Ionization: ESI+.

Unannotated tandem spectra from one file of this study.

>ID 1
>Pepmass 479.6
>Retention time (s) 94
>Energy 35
461.4;1000
462.3;934
479.5;586
352.5;382
335.3;353
353.2;339
463.2;316
359.0;266
436.2;255
419.4;238
256.3;235
310.3;217
435.2;212
470.1;201
416.6;195
437.8;188
434.3;187
399.4;140
327.6;131
326.6;125
407.2;124
422.4;123

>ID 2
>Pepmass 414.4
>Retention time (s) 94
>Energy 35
396.2;1000
344.9;913
327.0;485
357.8;363
386.1;347
353.4;328
375.7;324
397.2;313
414.2;293
354.3;276
344.2;178
339.9;174
399.0;139
387.1;138
390.9;135
342.9;125
342.2;120
370.1;116
371.5;114
403.9;103
376.9;94
326.1;93

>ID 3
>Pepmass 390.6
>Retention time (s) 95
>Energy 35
372.3;1000
373.5;848
334.0;519
299.8;493
390.9;390
381.1;362
282.1;326
319.0;316
367.0;316
346.0;282
315.1;255
330.8;225
382.2;198
314.3;195
379.9;185
280.9;167
347.0;165
350.2;155
370.1;154
345.2;153
384.9;151
268.1;149

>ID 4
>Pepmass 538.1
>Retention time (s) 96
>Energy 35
282.2;1000
256.2;609
520.8;454
519.6;164
300.8;137
299.8;120
281.0;118
298.8;115
283.1;112
310.3;83
522.1;62
327.8;56
326.9;55
247.3;43
265.1;43

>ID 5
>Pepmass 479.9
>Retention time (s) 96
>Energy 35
462.4;1000
461.3;617
352.8;442
256.2;247
470.8;226
463.2;204
326.8;194
310.2;194
436.3;186
335.3;171
438.2;171
327.8;152
435.2;108
424.5;99
309.3;98
293.4;89
439.2;89
321.3;84
361.2;84
420.7;83
473.3;81
434.4;81

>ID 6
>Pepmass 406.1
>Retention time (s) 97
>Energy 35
387.4;1000
388.4;853
389.2;405
362.9;400
362.2;391
406.1;280
377.1;248
350.2;226
361.1;218
378.1;202
313.1;201
312.2;198
318.6;196
364.9;187
393.0;157
396.3;157
364.1;155
390.3;148
293.1;143
380.6;143
202.6;130
346.3;129

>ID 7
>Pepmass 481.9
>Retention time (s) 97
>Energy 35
463.4;1000
464.2;824
310.3;426
362.0;359
327.2;278
327.9;255
481.8;233
421.2;195
472.5;154
438.0;146
440.1;144
326.4;142
459.0;137
465.3;132
294.2;132
441.1;101
282.2;98
458.0;97
407.5;91
355.3;90
417.9;86
420.4;86

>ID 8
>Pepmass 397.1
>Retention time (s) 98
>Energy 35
197.0;1000
379.1;999
183.0;844
169.0;687
303.1;643
200.8;579
322.2;563
326.5;448
308.2;443
397.1;380
195.9;374
386.7;356
369.0;347
309.1;344
378.2;341
354.1;317
356.4;290
336.3;268
294.1;259
210.1;255
252.0;254
175.0;247

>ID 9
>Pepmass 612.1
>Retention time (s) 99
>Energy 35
611.9;1000
397.4;696
593.5;599
594.5;588
355.2;556
596.2;514
356.4;449
567.5;281
595.5;258
600.5;246
602.6;215
538.4;193
373.1;188
310.2;178
550.5;157
588.2;151
518.1;150
327.2;130
540.4;128
316.2;127
610.6;126
597.1;126

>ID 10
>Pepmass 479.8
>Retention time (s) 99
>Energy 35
461.4;1000
462.3;932
352.9;445
479.6;401
310.3;376
438.2;345
326.9;307
335.4;210
471.1;204
256.3;202
463.4;197
422.7;166
338.1;146
308.4;136
436.2;129
336.2;126
423.6;125
464.2;119
435.3;118
399.9;117
416.3;111
327.9;111

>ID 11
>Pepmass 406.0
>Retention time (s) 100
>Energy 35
388.2;1000
387.2;958
377.4;411
406.4;401
331.4;351
364.1;349
362.2;339
327.7;331
279.1;304
313.2;292
389.9;288
317.3;258
351.6;243
342.1;242
362.9;234
349.2;233
327.1;220
348.3;212
333.3;211
312.1;200
389.1;194
360.2;194

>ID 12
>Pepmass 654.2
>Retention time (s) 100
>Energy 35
639.0;1000
597.3;450
635.6;424
636.6;205
637.8;142
541.3;106
644.5;91
313.2;84
577.7;81
567.0;76
366.2;67
397.3;61
579.8;61
645.3;54
366.9;53
398.1;52
610.4;44
609.3;44
369.1;43
633.6;43
496.4;42
414.5;42

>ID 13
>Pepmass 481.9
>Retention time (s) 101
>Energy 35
463.4;1000
464.3;584
310.2;355
327.2;345
294.1;269
440.2;209
465.1;169
457.7;141
328.0;139
438.2;136
482.1;127
353.5;122
340.3;111
436.3;96
407.2;96
409.8;93
405.2;92
462.6;90
324.2;87
424.3;87
326.5;86
437.2;85

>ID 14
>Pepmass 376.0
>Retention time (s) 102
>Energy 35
313.2;1000
225.7;979
358.3;902
357.4;842
376.0;421
360.2;376
359.4;375
314.2;344
332.1;319
299.2;295
207.6;284
294.1;268
366.9;254
309.9;253
353.0;251
372.2;242
243.6;231
371.1;228
330.4;226
287.2;224
300.3;214
292.2;205

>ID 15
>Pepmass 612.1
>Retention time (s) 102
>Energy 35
611.8;1000
594.5;354
593.5;305
595.9;288
355.2;219
356.4;185
357.0;183
597.3;113
372.8;105
585.6;83
310.4;75
536.4;68
479.6;66
309.6;63
544.0;62
522.5;61
541.0;61
311.3;54
282.2;52
568.6;51
592.3;51
539.3;50

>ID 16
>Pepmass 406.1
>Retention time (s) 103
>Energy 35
387.7;1000
388.5;901
362.0;640
396.5;373
382.9;315
313.4;281
386.8;273
360.9;272
347.5;251
378.5;227
398.2;215
397.2;208
350.3;207
363.2;200
406.1;189
341.6;164
377.1;162
394.2;146
323.5;140
369.3;133
318.1;128
389.4;127

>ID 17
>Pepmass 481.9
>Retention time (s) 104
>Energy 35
463.4;1000
464.3;465
327.0;327
310.2;308
440.2;149
294.2;122
354.1;117
309.2;106
327.8;99
473.3;78
326.1;77
408.8;75
353.2;75
472.3;74
482.1;74
457.8;73
325.1;73
425.5;69
480.3;66
407.5;62
438.3;61
312.3;58

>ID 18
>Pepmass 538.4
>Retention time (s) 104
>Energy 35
282.3;1000
256.3;620
521.1;293
520.2;260
310.3;242
299.8;215
283.1;139
300.9;125
327.9;110
281.1;107
327.0;102
298.7;88
522.0;74
265.3;53
425.4;49
523.2;47
280.3;40
528.7;36

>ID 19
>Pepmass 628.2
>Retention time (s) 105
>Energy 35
610.6;1000
370.2;603
609.9;460
609.3;434
299.8;327
611.7;225
585.4;210
282.2;193
583.6;178
333.4;166
353.5;165
613.6;160
372.2;153
371.4;150
600.2;137
624.8;132
556.3;129
435.6;126
564.2;121
443.3;120
472.3;118
560.8;117

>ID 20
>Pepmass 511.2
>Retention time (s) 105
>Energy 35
493.4;1000
310.2;807
492.5;802
447.1;488
327.9;428
501.7;359
295.2;327
436.6;234
256.2;221
494.5;213
455.1;206
419.1;204
450.5;184
313.2;183
282.1;180
309.2;176
352.2;175
511.3;174
495.7;172
467.2;169
482.8;169
327.2;166

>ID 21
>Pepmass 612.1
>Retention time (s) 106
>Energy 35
594.0;1000
611.9;994
355.1;751
357.1;750
595.9;674
356.3;483
594.8;443
610.6;257
423.3;236
371.7;204
538.4;182
387.1;179
603.1;166
372.8;151
555.3;138
310.3;133
351.6;131
593.1;123
540.7;116
327.9;116
460.8;104
313.1;100

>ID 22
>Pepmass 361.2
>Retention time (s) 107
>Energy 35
343.1;1000
361.6;369
344.4;332
338.0;326
336.9;315
305.3;296
288.8;235
289.9;226
299.2;219
317.2;213
297.6;197
318.1;190
319.0;190
351.9;186
291.0;182
235.1;170
355.3;161
233.9;156
359.5;152
296.3;151
245.2;148
269.7;139

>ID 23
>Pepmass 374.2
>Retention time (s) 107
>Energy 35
358.2;1000
356.3;443
373.9;344
314.2;272
357.5;194
318.2;173
315.2;172
331.8;153
291.4;145
350.9;120
347.0;109
355.2;108
323.0;107
365.2;106
288.1;90
312.4;89
310.0;86
303.4;85
300.1;77
329.8;76
260.5;70
210.8;70

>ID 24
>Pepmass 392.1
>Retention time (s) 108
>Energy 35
374.3;1000
348.2;831
373.5;824
392.1;729
335.3;563
375.6;552
351.4;550
369.0;521
282.0;517
318.1;438
249.2;385
283.1;382
235.1;369
267.0;367
315.2;364
383.3;357
332.3;353
279.1;337
307.2;321
327.3;311
264.2;298
372.3;293

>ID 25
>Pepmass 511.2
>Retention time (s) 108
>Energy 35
493.4;1000
310.2;897
492.4;688
447.1;480
328.0;442
308.3;433
419.2;323
383.9;306
294.2;300
501.7;294
352.3;284
502.8;273
295.2;264
466.8;257
436.9;229
433.1;224
327.0;214
455.2;194
450.7;187
256.4;183
369.8;179
309.3;165

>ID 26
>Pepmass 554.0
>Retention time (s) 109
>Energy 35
535.3;1000
536.4;379
313.3;370
296.4;243
310.4;243
314.8;185
311.2;184
509.2;174
298.1;168
297.3;145
554.1;135
328.6;135
295.0;134
327.5;119
544.3;113
340.5;110
493.1;100
367.2;92
351.3;85
365.3;84
483.2;78
537.5;76

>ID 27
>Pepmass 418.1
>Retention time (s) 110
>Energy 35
400.4;1000
399.4;258
418.1;244
373.1;173
357.9;130
347.1;129
401.3;119
348.1;112
354.3;112
361.3;107
310.1;101
346.0;78
398.3;67
326.8;67
390.0;66
351.9;64
329.3;64
345.2;60
291.5;58
301.3;57
362.2;56
184.9;54

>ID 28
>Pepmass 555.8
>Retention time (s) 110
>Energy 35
341.4;1000
340.5;721
537.4;496
555.5;160
284.4;103
538.5;83
283.2;58
489.3;53
354.4;51
367.4;50
423.4;47
355.3;45
353.3;45
499.3;43
511.8;39
313.1;39
531.7;37
330.8;35
443.3;32
298.3;32
299.4;32
481.1;31

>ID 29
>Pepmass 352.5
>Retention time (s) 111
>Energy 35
335.3;1000
311.2;499
334.2;443
229.9;349
328.8;332
212.1;220
308.1;142
226.0;142
282.0;140
198.0;138
268.0;134
247.9;116
233.9;113
279.9;101
184.0;97
295.1;91
309.1;91
236.0;90
238.0;90
267.3;87
240.1;86
332.2;84

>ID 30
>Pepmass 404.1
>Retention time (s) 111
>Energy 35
386.4;1000
388.0;978
385.4;905
404.0;821
389.1;703
387.2;671
311.9;343
377.4;320
313.0;285
328.1;261
360.4;232
361.2;184
277.2;168
359.6;166
396.0;160
284.1;148
344.4;147
292.2;142
384.3;126
375.3;122
275.8;116
263.9;116

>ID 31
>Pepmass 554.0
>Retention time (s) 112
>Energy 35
535.4;1000
313.1;284
310.3;249
536.5;221
311.2;205
544.6;182
297.1;161
328.0;152
296.2;141
314.1;134
328.8;134
509.1;127
554.2;124
525.6;114
366.6;97
314.8;95
384.2;90
479.3;82
493.2;76
340.2;75
351.1;74
294.1;68

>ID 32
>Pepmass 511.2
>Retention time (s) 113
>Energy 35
493.4;1000
492.3;728
310.2;713
510.9;594
328.0;502
352.3;419
326.9;307
454.9;301
502.1;269
294.4;238
447.2;237
467.3;225
369.9;218
314.0;213
256.2;202
466.6;198
419.4;192
451.2;188
494.4;188
308.3;179
383.0;173
469.4;155

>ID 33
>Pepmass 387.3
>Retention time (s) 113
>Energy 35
331.1;1000

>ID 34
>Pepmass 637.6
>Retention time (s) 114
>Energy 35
525.3;1000
581.2;95

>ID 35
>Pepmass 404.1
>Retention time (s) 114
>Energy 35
386.4;1000
385.4;687
387.4;546
388.2;498
389.1;331
377.3;243
312.1;229
333.5;213
347.1;201
311.0;160
348.1;145
375.4;136
359.4;130
360.2;127
328.2;127
247.2;123
367.4;123
393.7;114
334.5;113
313.1;108
300.9;103
366.1;102

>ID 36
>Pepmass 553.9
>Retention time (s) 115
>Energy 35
535.3;1000
553.6;403
310.3;302
313.1;272
536.3;267
311.4;261
328.0;183
297.3;161
295.3;138
296.3;137
496.8;136
537.2;132
315.0;124
328.9;121
369.1;113
510.3;111
465.2;99
366.3;97
508.6;96
382.5;96
316.0;89
313.8;87

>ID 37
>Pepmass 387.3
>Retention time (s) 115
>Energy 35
331.2;1000
387.2;49

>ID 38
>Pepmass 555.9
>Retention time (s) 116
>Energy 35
341.4;1000
340.6;842
537.4;613
555.7;207
284.3;174
538.3;162
283.3;119
300.3;97
313.1;91
355.3;79
547.6;76
499.7;71
299.2;69
327.2;63
527.3;62
554.2;60
539.9;57
316.8;56
311.2;51
314.3;51
328.3;50
369.0;48

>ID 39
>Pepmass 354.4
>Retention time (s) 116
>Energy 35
284.9;1000
313.2;710
267.0;303
336.3;126
268.9;85
330.2;81
330.9;64
339.1;57
327.2;56
309.3;40
337.4;34

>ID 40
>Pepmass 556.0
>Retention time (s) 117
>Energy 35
341.4;1000
340.3;492
537.4;437
284.4;134
538.4;128
283.4;81
355.4;76
313.2;69
423.5;67
556.3;55
367.4;55
310.1;52
299.1;50
554.5;47
368.4;38
499.3;37
493.3;35
311.4;33
539.2;32

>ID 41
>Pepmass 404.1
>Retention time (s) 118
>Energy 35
387.8;1000
386.5;546
385.4;348
404.0;306
395.3;248
377.3;227
389.1;177
312.1;176
367.3;170
393.9;157
359.2;136
328.1;134
313.2;123
361.2;117
329.3;113
384.3;91
345.4;89
245.1;85
275.4;84
276.2;79
349.6;79
335.1;64

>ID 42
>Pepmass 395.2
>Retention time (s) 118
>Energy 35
377.4;1000
395.3;928
354.0;667
335.3;590
339.1;475
351.1;451
353.2;405
367.1;382
323.3;369
279.2;338
380.2;310
385.0;307
311.3;269
338.1;268
352.4;251
331.2;244
385.9;234
376.3;215
324.2;195
327.0;186
318.2;182
269.1;181

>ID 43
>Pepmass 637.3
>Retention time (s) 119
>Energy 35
525.3;1000
581.3;45

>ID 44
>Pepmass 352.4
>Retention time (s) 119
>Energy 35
335.3;1000
311.3;846
334.1;516
226.1;414
234.0;409
197.9;409
281.9;402
267.9;401
236.1;349
263.8;331
328.6;330
240.0;309
309.3;290
248.1;243
212.0;239
308.2;237
281.2;218
183.8;211
280.0;170
201.8;159
265.9;155
222.0;153

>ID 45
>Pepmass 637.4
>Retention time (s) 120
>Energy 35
525.3;1000
581.3;68

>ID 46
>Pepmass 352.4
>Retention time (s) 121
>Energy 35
335.3;1000
311.2;456
334.2;446
282.0;383
267.9;364
328.9;315
226.1;271
197.9;255
239.9;246
263.9;239
236.0;225
234.1;201
248.1;187
183.8;179
328.1;157
308.4;153
212.0;152
225.4;139
223.9;136
237.9;134
262.1;129
281.1;120

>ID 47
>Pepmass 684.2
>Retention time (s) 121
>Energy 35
429.1;1000
358.8;341
341.2;207
355.2;197
684.1;127
358.0;106
666.4;89
596.1;84
665.3;67
325.1;65
597.5;59
445.1;41
557.5;40
675.1;36

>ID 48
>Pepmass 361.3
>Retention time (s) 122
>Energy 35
343.2;1000
344.3;367
298.3;253
345.2;228
268.9;215
299.4;211
320.4;177
346.2;176
290.3;169
275.9;161
351.4;141
296.2;140
282.4;137
293.1;128
305.3;127
338.3;123
273.0;122
318.9;119
239.1;118
291.3;118
284.9;117
277.0;114

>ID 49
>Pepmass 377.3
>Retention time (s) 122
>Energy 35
359.1;1000
315.2;359
360.2;328
361.1;303
296.1;282
225.9;278
333.0;276
314.5;220
292.1;202
226.7;196
294.9;191
264.1;184
307.2;183
335.5;179
249.2;176
321.2;172
265.0;169
340.0;168
313.3;165
331.8;157
309.2;153
263.4;143

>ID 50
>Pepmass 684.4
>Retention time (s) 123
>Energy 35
429.0;1000
358.9;235
341.1;222
355.1;196
684.8;164
358.2;99
666.3;79
596.0;53
597.4;48
325.1;45
445.1;43
268.9;42
665.4;30

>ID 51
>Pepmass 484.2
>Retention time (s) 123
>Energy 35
466.3;1000
467.2;558
296.3;466
465.3;339
468.1;279
428.2;212
484.1;208
310.3;206
311.3;188
328.2;183
366.4;169
320.4;144
423.3;140
330.2;122
475.7;122
412.5;115
440.2;111
474.7;109
313.2;101
421.8;100
427.3;99
408.7;99

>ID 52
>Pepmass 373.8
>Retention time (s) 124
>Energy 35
357.1;1000
358.1;275
355.3;159
356.3;139
374.2;103
331.3;49
329.2;43
336.4;32
310.3;32
313.2;31
317.4;30

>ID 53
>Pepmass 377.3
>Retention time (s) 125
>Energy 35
359.2;1000
377.1;449
315.2;391
194.9;302
307.2;257
332.9;215
296.2;202
360.2;194
292.3;191
369.3;181
320.6;177
284.1;167
226.9;165
358.3;165
367.8;159
306.2;157
310.1;156
226.0;153
335.3;146
339.9;143
361.1;128
249.0;126

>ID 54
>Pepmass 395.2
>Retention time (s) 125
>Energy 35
377.2;1000
395.2;551
354.2;447
351.0;404
353.0;353
339.1;347
367.1;321
335.3;302
380.3;280
332.7;218
376.1;209
366.4;205
338.3;199
369.1;165
386.2;153
313.2;149
352.1;144
323.3;135
371.9;133
325.0;132
381.2;130
378.2;118

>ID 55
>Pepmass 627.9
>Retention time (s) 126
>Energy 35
371.0;1000
609.3;695
338.9;328
628.0;255
341.0;248
370.2;175
610.3;158
372.8;155
352.5;112
333.0;86
611.0;84
372.0;72
335.1;65
355.1;60
315.3;54
612.0;46
583.3;45
327.0;42
357.0;39
537.0;39
311.1;39
539.1;38

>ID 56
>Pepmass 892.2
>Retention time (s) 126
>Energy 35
635.5;1000
636.6;517
873.4;266
874.4;251
610.6;208
637.4;162
892.1;86
608.5;71
638.5;59
875.6;58
634.3;56
735.1;46
609.6;45
579.6;44
823.6;41
820.0;40
763.9;39
578.8;39
750.2;37
704.7;36
805.9;35
847.0;35

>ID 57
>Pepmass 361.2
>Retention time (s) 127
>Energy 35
343.1;1000
268.4;251
341.0;247
233.0;234
344.4;233
291.0;229
305.2;194
295.3;187
234.1;186
289.1;186
284.6;172
298.3;162
333.2;153
279.0;148
319.2;145
338.1;132
317.4;122
194.8;120
355.1;117
332.2;112
249.1;109
334.2;107

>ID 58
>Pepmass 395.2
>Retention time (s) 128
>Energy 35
377.2;1000
350.9;753
366.7;615
333.0;584
395.2;438
339.2;353
354.1;323
380.1;286
353.2;208
302.2;207
386.4;207
283.1;194
195.0;191
368.7;187
378.5;181
385.6;171
337.2;166
335.3;148
282.2;140
371.2;134
384.3;128
331.1;127

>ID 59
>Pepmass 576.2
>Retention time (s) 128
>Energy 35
573.5;1000
557.4;540
558.4;477
576.3;477
560.2;282
338.2;280
337.2;242
319.2;218
353.0;187
295.4;148
279.3;140
335.3;105
347.4;104
333.3;100
504.3;90
280.3;89
531.4;87
320.1;86
313.0;84
555.9;82
424.3;80
351.2;73

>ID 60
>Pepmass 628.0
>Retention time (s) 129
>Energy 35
370.9;1000
609.3;898
627.8;649
610.4;351
372.2;322
611.2;259
340.5;225
618.6;203
370.0;139
315.2;138
338.9;132
539.2;124
584.3;122
333.0;116
369.2;110
347.9;105
485.2;99
356.8;97
458.8;87
352.2;81
368.3;81
568.5;79

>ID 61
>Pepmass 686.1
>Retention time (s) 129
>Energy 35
431.1;1000
685.8;760
430.2;579
429.1;496
668.5;466
667.5;444
670.2;233
360.8;194
357.3;151
343.0;142
359.8;135
358.6;126
327.2;121
598.1;118
342.1;110
355.2;97
613.4;91
622.6;88
341.1;82
597.2;81
498.5;75
572.6;71

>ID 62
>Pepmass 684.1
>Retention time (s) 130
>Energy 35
429.0;1000
358.8;320
341.1;204
683.9;170
355.1;128
596.0;84
666.4;81
594.9;75
665.4;74
597.4;73
325.1;70
358.1;69
268.9;51
284.8;35
667.4;34
557.4;33

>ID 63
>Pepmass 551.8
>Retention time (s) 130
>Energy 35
533.3;1000
296.2;964
313.9;778
326.9;551
425.2;546
463.0;492
535.1;457
534.3;399
294.1;398
299.5;367
552.0;367
295.5;347
480.5;267
309.4;257
465.4;242
508.2;242
298.3;240
495.4;225
340.9;185
311.5;147
287.2;146
313.2;134
